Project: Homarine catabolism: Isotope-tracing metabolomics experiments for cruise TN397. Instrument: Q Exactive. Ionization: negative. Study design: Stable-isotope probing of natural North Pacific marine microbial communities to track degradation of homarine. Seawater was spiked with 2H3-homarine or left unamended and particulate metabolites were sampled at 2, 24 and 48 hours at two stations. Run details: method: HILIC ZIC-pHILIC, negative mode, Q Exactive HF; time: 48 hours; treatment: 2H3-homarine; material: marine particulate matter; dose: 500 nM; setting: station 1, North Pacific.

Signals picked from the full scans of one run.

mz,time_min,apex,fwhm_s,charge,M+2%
256.8791,8.57,5.7e4,25,-,-
203.0932,8.57,3.6e4,10,-,-
151.0391,8.57,3.6e4,14,-,-
222.9698,8.60,4.0e4,12,-,-
76.9868,8.63,2.2e5,4,-,-
73.0157,8.63,6.6e4,16,-,-
120.0192,8.63,5.4e4,18,-,-
216.0888,8.68,7.4e4,9,-,-
164.0456,8.68,6.2e4,14,-,-
110.0237,8.68,4.4e4,14,-,-
185.0824,8.68,4.0e4,18,-,-
147.0297,8.68,3.5e4,16,-,-
122.0349,8.69,2.3e5,5,-,-
248.7661,8.69,5.6e4,20,-,-
123.0666,8.69,4.8e4,22,-,-
94.9307,8.69,4.3e4,19,-,-
148.0620,8.71,5.0e4,21,-,-
146.0239,8.71,3.7e4,8,-,-
61.0273,8.72,7.9e4,17,-,-
119.0605,8.72,5.1e4,9,-,-
94.0286,8.74,6.3e4,40,-,-
200.0937,8.75,6.0e4,19,-,-
98.0348,8.75,5.5e4,30,-,-
137.0459,8.75,4.1e4,7,-,-
76.9868,8.77,2.2e5,6,-,-
66.0085,8.77,2.2e5,8,-,-
182.9295,8.77,1.9e5,18,-,-
108.0192,8.77,1.9e5,13,-,-
65.9974,8.77,1.9e5,12,-,-
180.0521,8.77,1.7e5,13,-,-
177.0776,8.77,1.4e5,15,-,-
84.0192,8.77,1.3e5,12,-,-
160.0621,8.77,9.1e4,10,-,-
104.0243,8.77,8.2e4,25,-,-
202.0730,8.77,8.0e4,19,-,-
146.0351,8.77,7.7e4,31,-,-
187.0618,8.77,7.7e4,38,-,-
151.0616,8.77,6.6e4,31,-,-
190.0729,8.77,6.6e4,16,-,-
138.0299,8.77,5.8e4,45,-,-
120.0192,8.77,5.4e4,8,-,-
94.0399,8.77,4.7e4,14,-,-
109.0508,8.77,4.3e4,11,-,-
195.0438,8.77,3.9e4,6,-,-
159.9047,8.78,7.8e4,21,-,-
170.9962,8.78,6.8e4,40,-,-
74.9607,8.78,5.0e4,50,-,-
93.0003,8.78,3.6e4,6,-,-
140.0707,8.78,3.5e4,15,-,-
239.1128,8.78,3.5e4,12,-,-
155.9103,8.80,3.8e5,29,-,-
157.9074,8.80,3.0e5,29,-,-
167.8359,8.80,5.7e4,27,-,-
293.1764,8.80,5.7e4,23,-,-
169.8333,8.80,5.5e4,27,-,-
96.9208,8.81,5.3e4,14,-,-
135.8938,8.81,4.9e4,48,-,-
135.0302,8.81,4.6e4,39,-,-
215.0095,8.81,4.3e4,129,-,-
178.0363,8.81,3.7e4,9,-,-
145.0511,8.83,4.1e5,47,1,-
92.9269,8.83,3.4e5,14,-,-
122.0349,8.83,2.9e5,32,-,-
133.0509,8.83,2.9e5,31,-,-
107.0433,8.83,2.9e5,22,-,-
134.0350,8.83,2.6e5,50,-,-
131.0354,8.83,2.6e5,16,-,-
163.0617,8.83,2.5e5,18,-,-
130.0400,8.83,2.4e5,16,-,-
124.0506,8.83,2.3e5,28,-,-
93.0083,8.83,2.1e5,33,-,-
171.0669,8.83,1.9e5,49,-,-
159.0668,8.83,1.8e5,18,-,-
136.8907,8.83,1.3e5,63,-,-
175.0618,8.83,1.2e5,19,-,-
116.0243,8.83,1.1e5,17,-,-
184.9266,8.83,9.1e4,18,-,-
160.0508,8.83,8.5e4,9,-,-
161.0825,8.83,8.1e4,7,-,-
198.0781,8.83,7.4e4,27,-,-
185.0824,8.83,6.6e4,13,-,-
123.0189,8.83,6.5e4,27,-,-
100.0029,8.83,6.0e4,38,-,-
133.0397,8.83,5.9e4,29,-,-
150.0300,8.83,4.5e4,22,-,-
185.9489,8.83,4.2e4,12,-,-
239.1066,8.83,4.0e4,34,-,-
257.9391,8.84,2.4e5,30,-,-
157.0512,8.84,1.7e5,57,-,-
225.0890,8.84,4.9e4,18,-,-
77.9684,8.84,4.8e4,29,-,-
216.0887,8.84,4.5e4,5,-,-
211.9114,8.84,3.9e4,6,-,-
119.0604,8.84,3.9e4,9,-,-
201.0776,8.84,3.9e4,20,-,-
210.9313,8.86,4.4e5,39,-,-
209.9337,8.86,1.2e5,28,-,-
407.1560,8.86,7.3e4,9,-,-
156.9110,8.86,6.2e4,19,-,-
211.9309,8.86,5.1e4,21,-,-
158.9082,8.86,4.8e4,18,-,-
61.0014,8.88,2.2e5,6,-,-
244.0827,8.88,8.8e4,24,-,-
136.8765,8.88,8.7e4,29,-,-
471.9434,8.88,5.6e4,18,-,-
258.9210,8.88,4.0e4,10,-,-
222.9697,8.88,3.9e4,5,-,-
188.0927,8.89,5.9e4,40,-,-
242.1038,8.89,4.5e4,26,-,-
328.1689,8.89,4.4e4,42,-,-
214.0778,8.89,4.4e4,6,-,-
99.0188,8.91,1.3e5,18,-,-
132.9533,8.92,1.4e5,41,-,-
138.8743,8.94,9.9e4,25,-,-
178.0536,8.94,3.7e4,7,-,-
129.0296,8.94,3.6e4,16,-,-
314.9055,8.95,4.5e4,17,-,-
158.0463,8.95,3.8e4,8,-,-
330.9191,8.97,1.1e5,31,-,-
133.0146,8.97,4.5e4,10,-,-
134.8937,8.98,3.6e5,85,-,-
186.0182,8.98,1.2e5,13,-,-
61.0173,9.00,3.9e5,6,-,-
94.9239,9.00,3.5e5,29,-,-
152.0457,9.00,6.8e4,36,-,-
179.0566,9.00,5.5e4,13,-,-
165.0774,9.00,4.7e4,34,-,-
331.9187,9.00,4.7e4,6,-,-
151.0252,9.01,1.8e5,21,-,-
132.0557,9.03,4.5e5,6,-,-
61.0359,9.04,6.4e4,19,-,-
150.0300,9.04,4.4e4,18,-,-
96.9208,9.06,6.5e4,13,-,-
288.9090,9.06,6.5e4,20,-,-
152.0378,9.06,4.6e4,12,-,-
216.0889,9.06,3.9e4,22,-,-
130.9563,9.07,3.1e5,43,-,-
286.9120,9.07,1.1e5,46,-,-
134.8643,9.07,4.5e4,63,-,-
151.0446,9.07,4.2e4,9,-,-
128.9982,9.07,4.0e4,22,-,-
76.0028,9.09,5.4e4,14,-,-
61.0042,9.09,4.0e4,8,-,-
71.0126,9.11,5.5e4,20,-,-
94.0035,9.11,4.2e4,15,-,-
154.0170,9.11,4.2e4,11,-,-
115.0138,9.11,4.1e4,11,-,-
82.9598,9.11,3.7e4,30,-,-
312.9086,9.12,8.2e4,21,-,-
61.0174,9.14,2.8e5,5,-,-
480.9090,9.14,8.8e4,7,-,-
232.9245,9.14,5.9e4,38,-,-
332.9162,9.14,5.0e4,36,-,-
185.9490,9.14,4.1e4,9,-,-
96.9207,9.15,8.9e4,6,-,-
61.0166,9.17,3.6e5,10,-,-
108.0385,9.17,3.6e4,10,-,-
214.0811,9.18,5.6e4,19,-,-
139.0504,9.18,4.0e4,27,-,-
99.0188,9.20,1.2e5,28,-,-
423.1513,9.21,4.6e4,10,-,-
61.0173,9.23,2.6e5,4,-,-
96.9209,9.24,5.8e4,6,-,-
140.9183,9.24,3.9e4,15,-,-
92.0324,9.24,3.6e4,8,-,-
225.0890,9.24,3.6e4,19,-,-
247.0607,9.26,6.3e4,68,-,-
162.0777,9.31,5.4e4,23,-,-
185.9489,9.31,4.2e4,22,-,-
190.0728,9.31,3.5e4,7,-,-
92.0242,9.32,3.9e5,6,-,-
259.9361,9.32,9.2e4,10,-,-
172.0277,9.32,7.7e4,6,-,-
94.9239,9.34,3.7e5,30,-,-
196.0645,9.34,2.0e5,78,-,-
213.0734,9.34,4.5e4,8,-,-
96.9207,9.37,7.1e4,6,-,-
61.0359,9.37,4.6e4,31,-,-
121.0397,9.43,6.8e4,15,-,-
133.0590,9.44,3.5e4,36,-,-
480.9088,9.46,8.8e4,6,-,-
179.0567,9.46,3.7e4,19,-,-
121.0509,9.49,2.1e5,18,-,-
158.0463,9.49,3.9e4,44,-,-
155.0011,9.51,1.5e5,60,-,-
150.0300,9.51,3.8e4,17,-,-
61.0042,9.54,4.1e4,20,-,-
61.0175,9.57,1.5e5,11,-,-
184.0622,9.58,4.7e4,17,-,-
114.0549,9.58,4.2e4,14,-,-
61.0011,9.60,1.8e5,12,-,-
200.0937,9.60,3.4e4,15,-,-
61.0271,9.61,4.2e4,10,-,-
174.0771,9.63,4.5e4,19,-,-
61.0165,9.64,3.0e5,8,-,-
87.0440,9.66,1.4e5,36,-,-
61.0271,9.66,3.9e4,33,-,-
97.0183,9.66,3.8e4,31,-,-
99.0187,9.69,8.5e4,6,-,-
139.9372,9.69,3.5e4,80,-,-
